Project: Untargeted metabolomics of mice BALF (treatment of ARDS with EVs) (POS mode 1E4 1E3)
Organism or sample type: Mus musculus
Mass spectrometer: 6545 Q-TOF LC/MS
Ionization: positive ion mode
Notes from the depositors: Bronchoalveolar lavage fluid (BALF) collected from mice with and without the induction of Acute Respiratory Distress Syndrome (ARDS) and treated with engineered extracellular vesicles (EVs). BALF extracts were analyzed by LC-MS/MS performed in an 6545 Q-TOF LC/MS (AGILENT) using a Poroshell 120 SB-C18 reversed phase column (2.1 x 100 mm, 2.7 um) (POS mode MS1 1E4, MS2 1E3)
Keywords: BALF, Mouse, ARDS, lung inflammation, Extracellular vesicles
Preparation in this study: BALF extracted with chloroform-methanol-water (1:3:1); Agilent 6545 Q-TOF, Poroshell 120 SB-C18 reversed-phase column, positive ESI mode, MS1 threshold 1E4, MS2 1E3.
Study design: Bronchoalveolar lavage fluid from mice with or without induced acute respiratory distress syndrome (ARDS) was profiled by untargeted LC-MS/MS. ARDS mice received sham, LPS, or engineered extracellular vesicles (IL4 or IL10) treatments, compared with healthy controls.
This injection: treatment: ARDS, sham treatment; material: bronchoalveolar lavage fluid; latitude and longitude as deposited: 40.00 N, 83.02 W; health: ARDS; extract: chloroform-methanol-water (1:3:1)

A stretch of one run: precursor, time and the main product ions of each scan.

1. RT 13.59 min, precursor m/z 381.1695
#Peak m/z	Intensity
58.9603	113
107.0859	73
109.0991	116
119.0875	122
121.1034	101
123.1132	135
134.0308	113
147.1138	91
165.1623	75
175.9966	310
188.0659	202
189.1086	68
210.9675	63
219.1359	69
220.0276	140
247.0586	218
257.0003	175
269.0933	71
277.1002	133
277.1798	87
281.0649	117
300.9469	103
303.0945	122
317.0217	77
317.1667	71
319.2319	124
333.0473	62
345.2109	126
345.2435	83
347.9998	106
348.9774	136
349.0570	227
349.2058	86
349.2320	92
362.8983	73
381.1675	1000

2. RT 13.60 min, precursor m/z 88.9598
#Peak m/z	Intensity
56.9425	320
57.0703	44
59.0057	203
60.9494	306
60.9873	595
65.9783	1000
66.0095	34
70.9782	310
74.9822	157
86.9534	393

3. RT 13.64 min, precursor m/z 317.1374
#Peak m/z	Intensity
55.0530	127
84.9560	9
99.0794	72
106.9258	14
148.9813	115
149.0008	67
149.0274	12
181.1397	55
214.2152	16
230.9096	74
235.1177	12
235.1335	14
238.9233	17
239.0895	44
239.1810	69
242.2517	48
245.0763	76
253.1260	36
253.1421	9
253.7493	8
254.9086	14
256.2652	66
261.0011	24
266.9258	44
266.9600	6
267.0870	12
271.1161	55
279.0169	24
306.1219	26
317.1405	1000

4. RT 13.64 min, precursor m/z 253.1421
#Peak m/z	Intensity
72.9004	288
77.0038	134
84.9568	229
95.0622	31
122.9493	482
125.1089	101
133.0989	189
145.0878	88
147.9432	194
149.0975	187
149.1136	38
157.0397	215
164.0139	91
174.9549	616
179.1440	459
179.1695	70
188.9085	1000
188.9377	309
190.8931	357
190.9187	49
190.9687	48
202.9546	400
203.0382	224
207.0731	108
208.9535	247
211.1467	86
214.9384	216
217.9803	72
220.9823	448
234.9288	149
234.9741	70
238.0815	369

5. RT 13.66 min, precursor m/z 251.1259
#Peak m/z	Intensity
113.0596	108
163.0363	40
205.0538	66
218.9843	9
219.0282	6
219.0952	150
220.0884	48
232.9334	94
233.0668	121
233.9785	120
234.9475	61
237.0937	29
251.1259	1000

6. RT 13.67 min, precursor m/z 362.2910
#Peak m/z	Intensity
57.0681	26
100.9812	27
114.0739	81
136.1087	52
166.9563	21
190.1060	35
256.2668	41
268.8831	30
269.8751	16
272.1304	22
274.2758	30
282.2604	619
283.2624	79
294.9706	60
298.1348	38
299.2682	17
300.2717	261
315.3935	28
318.2784	23
326.2687	35
344.2816	19
344.9342	14
362.2896	1000

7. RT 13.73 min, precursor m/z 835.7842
#Peak m/z	Intensity
99.9048	9
177.1072	50
281.2621	14
464.1766	5
487.1295	10
659.1395	27
753.3557	75
753.8425	19
754.7484	6
758.5146	9
782.8289	33
802.6340	5
833.1224	78
833.2499	23
833.2879	6
833.7054	77
833.8898	8
835.7846	1000

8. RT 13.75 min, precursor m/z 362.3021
#Peak m/z	Intensity
58.0656	23
85.1011	66
88.0735	50
114.0721	44
230.2430	40
238.2558	20
256.2650	1000
257.2680	92
282.2608	407
283.2669	24
300.2739	262
318.2992	163
319.3061	26
326.2870	163
344.2975	508

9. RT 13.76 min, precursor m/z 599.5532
#Peak m/z	Intensity
281.2643	29
282.2619	1000
283.2701	24
300.2842	68
326.2869	268
581.5175	27
599.5563	682

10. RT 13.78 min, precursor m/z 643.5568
#Peak m/z	Intensity
81.0343	31
89.0581	33
133.0871	23
133.0988	42
208.0747	25
256.2644	112
265.1759	30
281.2549	24
282.2603	242
325.2894	128
326.2884	1000
327.2899	25
344.2974	66
370.2767	69
393.2253	26
492.3221	23
550.0271	20
607.5237	100
608.5267	21
624.4331	20
625.5528	95

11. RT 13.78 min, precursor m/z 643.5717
#Peak m/z	Intensity
89.0574	21
145.1005	26
149.0956	28
256.2644	132
282.2602	110
325.2926	106
326.2879	1000
327.2944	21
344.3018	125
370.2782	29
607.5201	73
625.5543	83
643.5803	36

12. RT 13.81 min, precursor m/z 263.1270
#Peak m/z	Intensity
71.0848	1000
97.1348	50
110.9731	63
147.0782	951
147.1371	36
156.8878	787
186.8954	468
198.9102	502
198.9384	742
198.9812	32
216.9984	874
230.9315	577
230.9672	160
231.1468	503
244.9709	255
254.9030	189
263.1245	414

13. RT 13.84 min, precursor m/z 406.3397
#Peak m/z	Intensity
88.0731	127
89.0376	24
95.0454	94
132.1008	65
136.9309	102
140.1406	30
163.1492	24
176.1079	108
208.1466	43
238.2535	60
256.2623	379
300.2676	34
300.2916	1000
302.0067	33
326.2902	58
327.2876	48
344.3077	371
345.2758	28
362.3275	55
364.7613	32
388.3158	439

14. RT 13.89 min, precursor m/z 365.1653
#Peak m/z	Intensity
57.0728	34
85.0849	53
128.9814	69
188.1487	41
215.0758	28
221.0150	51
251.1619	51
255.1083	29
257.2665	29
259.0644	402
271.1367	878
275.0974	29
277.0766	1000
289.1448	60
293.1354	142
303.1596	57
303.2959	44
307.8897	40
315.1284	121
318.1856	20
331.0824	25
332.9536	60
333.1070	77
333.1405	902
333.2422	26
346.9799	107
347.0662	83
347.2999	55

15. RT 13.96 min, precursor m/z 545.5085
#Peak m/z	Intensity
230.2487	72
242.2505	40
245.1695	22
282.2601	33
298.2572	271
315.2662	32
316.2671	1000
351.7689	24
470.0050	26
478.1971	26
495.1298	44
516.2870	30
522.9243	33
526.2267	29
527.4916	130
533.5905	41
539.5753	64

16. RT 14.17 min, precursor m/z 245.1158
#Peak m/z	Intensity
62.0581	295
71.0862	531
84.9605	526
84.9948	25
101.0574	278
121.0589	121
123.1136	382
124.9717	307
132.9446	462
137.0975	442
141.1255	332
159.1182	365
164.0052	105
167.0004	436
180.9561	548
181.0927	173
182.9905	536
183.0093	179
183.1822	52
183.8698	74
185.0542	91
196.0557	227
196.9258	139
197.0272	1000
199.9108	54
213.0184	494
213.0429	383
242.9328	237
245.1160	835

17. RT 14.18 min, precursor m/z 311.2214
#Peak m/z	Intensity
241.2375	8
246.9597	6
257.1827	13
274.9451	13
278.9189	14
278.9822	34
279.0536	237
279.1149	17
279.3056	10
279.8655	11
279.9380	7
290.0432	14
292.9674	18
293.1725	18
293.2182	58
295.9400	8
311.2207	1000

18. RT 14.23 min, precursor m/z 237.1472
#Peak m/z	Intensity
68.9812	344
69.0451	581
96.0782	166
104.8624	57
110.9783	294
127.0047	437
138.0911	819
148.9581	295
149.1320	605
149.1802	32
160.8968	123
160.9856	163
167.1194	160
170.9329	278
172.9369	719
172.9684	251
175.0713	118
177.1512	157
184.9987	131
186.9118	196
186.9658	196
189.0054	296
190.9434	181
192.9511	22
204.8843	114
204.9810	241
217.8726	51
218.9375	1000
219.0416	154

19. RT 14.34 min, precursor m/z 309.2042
#Peak m/z	Intensity
57.0684	165
58.0428	280
73.0272	92
80.9464	134
90.0611	114
128.0595	76
133.0906	110
155.1396	160
160.9899	75
163.1031	90
177.0893	82
177.1271	94
179.1450	84
193.1213	220
193.1622	114
207.0189	82
219.0206	165
219.0348	123
224.9225	255
226.9080	75
227.1774	62
240.9279	81
244.9411	112
245.0107	140
249.1839	145
251.1473	107
253.1005	66
258.9375	169
259.0312	65
259.0896	231
263.0471	205
272.8925	76
276.8919	84
278.1242	66
291.1264	123
309.2053	1000

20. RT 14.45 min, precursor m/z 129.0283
#Peak m/z	Intensity
55.0519	63
56.9417	23
56.9634	91
57.0340	24
59.0141	58
68.9837	72
70.9807	70
79.0136	147
80.9730	24
83.0092	37
83.0867	26
85.0148	85
87.0762	35
92.9852	43
97.0038	1000
103.0528	22
109.0237	151

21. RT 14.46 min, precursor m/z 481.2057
#Peak m/z	Intensity
71.0818	58
73.0299	34
80.0532	118
82.9438	26
89.0606	257
102.0666	160
119.0793	77
133.0838	38
135.0783	29
146.0938	25
150.0629	42
166.0880	162
195.0616	62
211.1909	63
229.0819	29
265.1752	52
317.1447	89
329.1165	216
337.2032	36
343.1518	73
347.1260	54
349.1839	64
352.8661	37
382.8658	93
387.1849	133
399.8773	34
402.9310	59
405.1977	99
413.2213	164
425.2182	95
431.1092	33
435.2069	212
446.1048	91
463.1913	838
471.2488	178
481.2012	1000

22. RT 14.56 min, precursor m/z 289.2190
#Peak m/z	Intensity
61.0398	135
88.1076	8
183.1768	9
229.0722	16
229.1748	32
231.1280	18
233.0830	59
235.2066	23
239.8968	24
241.0011	66
253.2191	9
254.2203	35
256.9377	23
256.9713	41
257.0998	56
257.1144	68
257.2453	23
257.9633	33
258.0418	14
259.1656	105
259.2099	13
259.2465	5
270.9167	64
271.1780	33
271.2183	12
272.7816	12
274.1910	6
289.2180	1000

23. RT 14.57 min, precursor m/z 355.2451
#Peak m/z	Intensity
98.9208	47
111.0471	46
132.9826	46
151.1433	23
157.1053	35
169.0976	30
173.0179	41
177.1103	29
193.0833	47
201.1656	39
209.1006	17
214.9662	58
225.1120	52
227.0178	109
229.0835	66
233.1406	31
249.1159	37
257.0735	44
263.8865	19
265.1023	42
267.0006	83
277.1683	27
280.8520	17
286.9501	62
290.9443	52
307.0211	28
309.1193	31
309.1527	21
309.6634	18
323.1603	25
323.1834	58
323.2409	41
323.9714	42
337.1473	30
337.1800	53
355.2455	1000

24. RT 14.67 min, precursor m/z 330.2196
#Peak m/z	Intensity
57.0673	304
80.9446	32
83.0200	253
107.0844	308
111.0802	133
122.0856	350
122.1242	22
125.0992	93
183.0913	143
207.1735	108
209.1895	83
211.0638	571
211.0839	1000
211.1451	145
214.1804	173
233.1139	312
235.8358	119
240.0968	208
250.9676	175
253.0294	207
253.1324	359
253.1605	128
267.1417	31
285.1576	473
286.1143	64
298.0877	129
299.0601	65
312.1901	122
312.2706	230
315.1263	153

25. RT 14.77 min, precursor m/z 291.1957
#Peak m/z	Intensity
84.9605	690
99.0776	622
112.0050	525
112.0305	49
116.1239	140
121.1019	423
122.0784	118
122.1006	126
141.1238	72
143.1449	753
147.0802	872
147.1456	36
149.1295	336
191.1403	119
214.0027	41
222.8867	184
222.9427	26
222.9828	450
227.0367	258
227.0830	53
227.1039	21
235.0450	734
240.8855	378
240.9622	183
243.2530	1000
243.9009	37
246.8670	197
258.9436	448
259.1637	290
264.0277	472

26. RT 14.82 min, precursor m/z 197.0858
#Peak m/z	Intensity
56.9625	143
57.0311	86
71.0840	47
80.9493	27
83.0173	79
84.0870	22
95.0166	94
97.0341	63
104.9984	97
121.0332	34
123.0486	310
125.0645	130
149.0625	104
151.0809	184
151.1476	22
151.9098	49
164.9372	25
164.9718	17
179.1456	28
197.0847	1000

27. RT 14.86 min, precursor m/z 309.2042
#Peak m/z	Intensity
115.0372	13
221.1110	5
249.1807	72
265.1648	22
277.1014	67
277.1398	5
277.1930	14
279.0583	39
280.1093	16
286.1192	29
288.9130	19
291.2364	14
292.2022	15
309.2052	1000

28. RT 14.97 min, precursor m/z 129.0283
#Peak m/z	Intensity
68.9820	188
68.9966	87
72.9355	81
79.0105	35
83.0136	126
85.0145	75
94.9894	39
95.0058	59
97.0036	1000
100.9412	49
105.0015	73
109.0237	67

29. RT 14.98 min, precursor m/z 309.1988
#Peak m/z	Intensity
249.1797	29
276.8982	11
276.9980	14
277.1115	17
291.1956	10
291.2251	17
292.2346	13
309.2004	1000

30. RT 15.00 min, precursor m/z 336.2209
#Peak m/z	Intensity
108.0793	20
163.1341	14
193.1846	7
199.1652	13
272.1105	5
301.0351	28
301.2154	14
303.9237	15
303.9434	13
305.0234	21
314.1888	36
316.9648	18
317.9245	12
318.9914	5
336.2201	1000

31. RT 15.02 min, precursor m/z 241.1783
#Peak m/z	Intensity
55.0540	28
56.9653	28
81.0320	1000
82.0393	43
97.0615	27
110.0709	151
149.0918	49
153.0898	200
176.9854	41
190.9657	47

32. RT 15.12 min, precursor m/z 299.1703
#Peak m/z	Intensity
78.0430	22
135.1184	41
183.0922	584
194.0834	29
210.0808	63
211.0872	1000
211.8281	21
253.1341	119
283.1129	25

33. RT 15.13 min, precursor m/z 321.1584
#Peak m/z	Intensity
98.9877	33
108.0735	85
116.9309	50
144.0802	57
163.0984	15
165.0892	173
186.9254	105
219.0298	79
233.8982	91
243.1083	28
252.9056	109
258.9966	40
263.1975	108
265.1870	119
277.2032	62
284.8786	134
287.0153	30
289.1783	246
321.1561	1000

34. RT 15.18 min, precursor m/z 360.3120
#Peak m/z	Intensity
97.1015	125
105.0340	190
119.0808	29
128.0704	37
150.0454	138
163.0768	1000
164.0793	266
165.0903	78
166.9434	39
196.1956	22
217.0496	119
219.0601	36
232.1352	53
277.9583	23
283.1828	27
293.2093	87
296.1585	26
297.1282	40
301.0645	75
309.9102	79
315.1317	39
335.1429	89
360.3130	117

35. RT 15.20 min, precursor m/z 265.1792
#Peak m/z	Intensity
55.0149	357
57.0681	1000
83.0836	666
83.1116	62
92.0574	344
115.9848	108
127.0049	593
131.0380	709
142.9852	152
185.9351	203
218.9100	70
246.8932	107
256.2648	579

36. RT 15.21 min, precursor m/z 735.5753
#Peak m/z	Intensity
184.0743	1000
185.0798	143
397.2528	24
735.5723	133

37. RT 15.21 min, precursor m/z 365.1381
#Peak m/z	Intensity
151.0986	22
301.1609	10
333.0337	14
333.1113	17
333.1938	118
334.1965	10
337.1161	10
340.7373	9
365.1367	1000

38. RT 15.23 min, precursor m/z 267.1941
#Peak m/z	Intensity
101.0928	11
109.1007	54
211.1047	52
235.8976	27
235.9526	29
248.9355	70
249.0558	7
249.0759	9
249.1862	8
263.0876	11
267.1933	1000

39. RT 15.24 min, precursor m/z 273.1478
#Peak m/z	Intensity
72.0879	102
81.0717	497
86.1039	600
112.9917	291
121.1007	380
127.1170	229
132.1015	500
159.0431	74
170.1260	249
181.1574	294
183.0179	125
185.1110	228
199.9992	189
204.2140	161
204.8792	224
214.8672	534
214.9137	192
222.9515	277
254.9035	727
273.1443	1000

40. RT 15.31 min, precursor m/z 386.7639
#Peak m/z	Intensity
57.0715	55
81.0664	24
85.1003	22
86.0975	179
87.0405	36
98.0698	40
99.0821	31
100.1069	24
107.0875	21
117.0702	35
119.0454	27
124.9954	32
130.1600	38
163.0148	40
230.1371	30
293.1765	56
294.1853	57
295.1946	1000
296.1978	126
341.2023	30
362.1117	28
